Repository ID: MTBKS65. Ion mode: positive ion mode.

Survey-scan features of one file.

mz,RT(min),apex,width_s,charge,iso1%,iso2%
312.999,0.31,1.1e4,15,-,-,-
1362.266,0.38,2.5e4,6,-,-,-
812.422,0.38,2.4e4,6,-,-,-
312.998,0.38,2.3e4,9,-,-,-
405.210,0.38,2.1e4,6,-,-,-
834.409,0.38,1.9e4,6,2,90,-
311.998,0.38,1.7e4,14,-,-,-
304.646,0.38,1.6e4,11,2,32,-
405.460,0.38,1.5e4,6,-,-,-
307.989,0.38,1.5e4,6,-,-,-
154.001,0.38,1.3e4,9,-,-,-
1362.768,0.38,1.1e4,10,-,-,-
309.986,0.38,1.1e4,5,-,-,-
610.241,0.38,1.0e4,6,-,-,-
579.270,0.38,1.0e4,6,-,-,-
405.452,0.38,9.7e3,6,-,-,-
1080.223,0.38,9.0e3,14,3,130,-
829.390,0.38,8.3e3,9,-,-,-
153.998,0.38,7.3e3,14,-,-,-
818.397,0.38,7.2e3,11,-,-,-
609.221,0.38,6.9e3,12,-,-,-
235.174,0.38,6.3e3,9,-,-,-
405.219,0.38,6.0e3,7,-,-,-
154.999,0.38,5.5e3,14,-,-,-
812.406,0.38,5.3e3,14,-,-,-
223.622,0.41,6.0e3,14,-,-,-
381.035,0.41,5.2e3,26,-,-,-
304.636,0.59,6.8e3,17,-,-,-
236.184,0.67,2.8e4,14,-,-,-
269.948,0.67,6.4e3,11,-,-,-
1220.566,0.67,5.9e3,12,-,-,-
377.041,0.74,1.1e4,16,-,-,-
235.183,0.76,2.8e4,6,-,-,-
154.000,0.76,6.1e3,15,-,-,-
829.392,0.76,6.0e3,26,2,93,-
203.095,0.76,6.0e3,20,-,-,-
304.646,0.79,1.1e4,29,-,-,-
818.397,0.79,6.5e3,12,2,77,-
1360.766,0.82,2.8e4,9,2,146,-
540.948,0.82,2.5e4,8,-,-,-
380.032,0.82,2.1e4,17,-,-,-
405.210,0.82,1.9e4,8,-,-,-
1362.268,0.82,1.7e4,15,-,-,-
154.001,0.82,1.6e4,11,-,-,-
154.001,0.82,1.3e4,15,-,-,-
1362.771,0.82,1.1e4,9,-,-,-
405.201,0.82,1.0e4,9,-,-,-
541.281,0.82,9.0e3,17,-,-,-
561.843,0.82,8.9e3,121,-,-,-
551.354,0.82,7.9e3,12,-,-,-
376.043,0.82,7.6e3,14,-,-,-
405.219,0.82,7.1e3,12,-,-,-
203.096,0.82,6.4e3,18,-,-,-
154.998,0.82,5.9e3,15,-,-,-
609.239,0.84,3.9e4,11,-,-,-
810.340,0.84,3.4e4,8,1,34,-
1101.632,0.84,2.0e4,43,-,-,-
834.410,0.84,1.9e4,9,1,40,-
405.461,0.84,1.5e4,9,-,-,-
269.948,0.84,1.1e4,9,-,-,-
309.986,0.84,9.6e3,14,-,-,-
810.476,0.84,7.8e3,18,2,70,-
154.999,0.84,7.3e3,14,-,-,-
1081.224,0.84,6.7e3,9,-,-,-
611.300,0.84,5.3e3,19,-,-,-
235.176,0.94,1.8e4,29,1,15,-
1101.617,0.94,9.8e3,49,-,-,-
269.948,0.96,5.2e3,7,-,-,-
308.008,0.99,7.5e3,8,-,-,-
540.947,1.10,1.4e4,7,-,-,-
405.209,1.10,9.6e3,9,-,-,-
1125.727,1.10,5.8e3,20,-,-,-
307.989,1.12,8.2e3,11,-,-,-
405.212,1.12,5.3e3,9,-,-,-
265.954,1.17,2.2e4,16,-,-,-
267.951,1.25,3.0e4,28,-,-,-
379.038,1.25,6.6e3,22,-,-,-
304.642,1.27,2.6e4,8,-,-,-
810.340,1.27,1.6e4,15,-,-,-
154.001,1.27,9.6e3,10,-,-,-
269.948,1.27,8.0e3,22,-,-,-
307.989,1.27,7.8e3,6,-,-,-
309.986,1.27,6.4e3,23,-,-,-
376.043,1.27,5.8e3,33,-,-,-
610.241,1.27,5.6e3,24,-,-,-
265.954,1.40,1.9e4,14,-,-,-
609.239,1.43,2.3e4,25,-,-,-
810.341,1.43,1.8e4,9,2,75,-
540.612,1.43,1.5e4,29,3,96,-
1362.767,1.43,9.5e3,20,-,-,-
154.001,1.43,8.1e3,14,-,-,-
570.325,1.43,5.8e3,9,-,-,-
203.096,1.43,5.6e3,8,-,-,-
1220.565,1.43,5.4e3,66,-,-,-
236.184,1.45,3.2e4,12,-,-,-
267.951,1.45,3.1e4,12,-,-,-
312.998,1.45,1.5e4,11,-,-,-
811.903,1.45,1.0e4,11,-,-,-
311.988,1.45,7.8e3,11,-,-,-
153.998,1.45,6.4e3,8,-,-,-
313.992,1.45,6.3e3,22,-,-,-
265.952,1.45,6.1e3,8,-,-,-
308.007,1.63,6.7e3,9,-,-,-
610.274,1.79,2.0e4,18,-,-,-
235.176,1.79,2.0e4,22,-,-,-
267.950,1.82,2.8e4,10,-,-,-
818.396,1.82,6.5e3,23,-,-,-
265.954,1.89,3.8e4,12,-,-,-
235.179,1.89,3.4e4,8,-,-,-
810.436,1.89,3.3e4,7,1,37,-
818.915,1.89,3.2e4,9,-,-,-
540.612,1.89,2.7e4,7,3,75,-
609.238,1.89,2.6e4,9,1,22,-
810.340,1.89,2.0e4,7,2,84,-
1123.718,1.89,1.8e4,38,1,57,23
380.032,1.89,1.7e4,29,1,20,-
811.901,1.89,1.5e4,7,-,-,-
1101.632,1.89,1.3e4,14,-,-,-
405.210,1.89,1.2e4,9,-,-,-
304.646,1.89,1.0e4,37,-,-,-
269.948,1.89,8.6e3,14,-,-,-
154.001,1.89,7.6e3,12,-,-,-
829.391,1.89,7.5e3,17,-,-,-
405.451,1.89,7.4e3,7,-,-,-
265.952,1.89,7.3e3,12,-,-,-
1102.619,1.89,7.1e3,32,-,-,-
153.999,1.89,6.4e3,10,-,-,-
308.997,1.89,6.1e3,23,-,-,-
305.143,1.89,5.8e3,9,-,-,-
308.977,1.89,5.2e3,8,-,-,-
308.004,1.91,3.8e4,12,-,-,-
154.000,1.91,1.1e4,10,-,-,-
309.986,1.91,7.5e3,10,-,-,-
550.853,1.91,5.5e3,38,-,-,-
810.476,1.91,5.2e3,10,-,-,-
405.209,2.02,6.7e3,11,-,-,-
236.184,2.09,3.0e4,11,-,-,-
1101.618,2.17,8.7e3,17,-,-,-
1495.712,2.17,6.2e3,23,-,-,-
405.208,2.20,6.0e3,15,-,-,-
1362.770,2.28,7.4e3,12,-,-,-
540.613,2.32,4.0e4,7,3,74,-
609.238,2.32,3.6e4,7,1,21,-
1360.763,2.32,2.2e4,12,2,184,-
1362.267,2.32,2.0e4,7,-,-,-
812.422,2.32,2.0e4,7,-,-,-
1115.558,2.32,1.9e4,9,-,-,-
405.210,2.32,1.8e4,6,-,-,-
834.410,2.32,1.8e4,7,2,62,-
1101.633,2.32,1.7e4,28,1,52,-
1114.554,2.32,1.7e4,11,-,-,-
405.461,2.32,1.5e4,7,-,-,-
380.032,2.32,1.5e4,14,-,-,-
304.646,2.32,1.4e4,14,-,-,-
154.001,2.32,1.4e4,7,-,-,-
307.989,2.32,1.2e4,7,-,-,-
609.313,2.32,1.1e4,14,-,-,-
1080.555,2.32,1.1e4,12,-,-,-
405.201,2.32,1.1e4,7,-,-,-
269.948,2.32,1.0e4,11,-,-,-
377.041,2.32,1.0e4,31,-,-,-
309.986,2.32,1.0e4,6,-,-,-
1120.730,2.32,9.5e3,16,-,-,-
562.345,2.32,8.3e3,68,-,-,-
154.999,2.32,7.8e3,11,-,-,-
1116.058,2.32,7.8e3,9,-,-,-
153.999,2.32,6.1e3,25,-,-,-
829.391,2.32,5.4e3,11,-,-,-
405.469,2.32,5.3e3,7,-,-,-
236.184,2.37,2.8e4,14,-,-,-
380.032,2.43,1.0e4,7,-,-,-
609.269,2.51,3.8e4,37,-,-,-
154.001,2.58,7.1e3,12,-,-,-
311.001,2.61,3.5e4,36,-,-,-
267.951,2.61,2.4e4,19,-,-,-
380.032,2.61,1.4e4,11,-,-,-
540.613,2.61,1.0e4,7,-,-,-
810.340,2.61,9.7e3,14,2,89,-
265.954,2.69,1.4e4,16,-,-,-
609.269,2.72,2.9e4,8,-,-,-
235.179,2.72,2.3e4,14,-,-,-
380.032,2.82,1.1e4,40,-,-,-
376.038,2.84,3.9e4,8,-,-,-
308.004,2.84,1.7e4,8,1,10,-
267.951,2.87,1.6e4,18,-,-,-
378.035,2.93,3.5e4,16,-,-,-
312.998,2.96,5.9e3,13,-,-,-
267.951,2.98,1.5e4,13,-,-,-
311.001,3.11,2.1e4,11,-,-,-
609.269,3.33,2.8e4,29,-,-,-
311.001,3.35,3.4e4,11,-,-,-
308.004,3.35,3.1e4,5,-,-,-
1123.717,3.35,1.8e4,57,-,-,-
380.032,3.35,1.3e4,14,-,-,-
154.000,3.35,7.4e3,13,-,-,-
313.992,3.35,7.1e3,24,-,-,-
829.391,3.35,5.7e3,16,-,-,-
309.005,3.38,1.9e4,11,-,-,-
380.032,3.65,9.8e3,13,-,-,-
1123.716,3.78,1.6e4,112,1,71,-
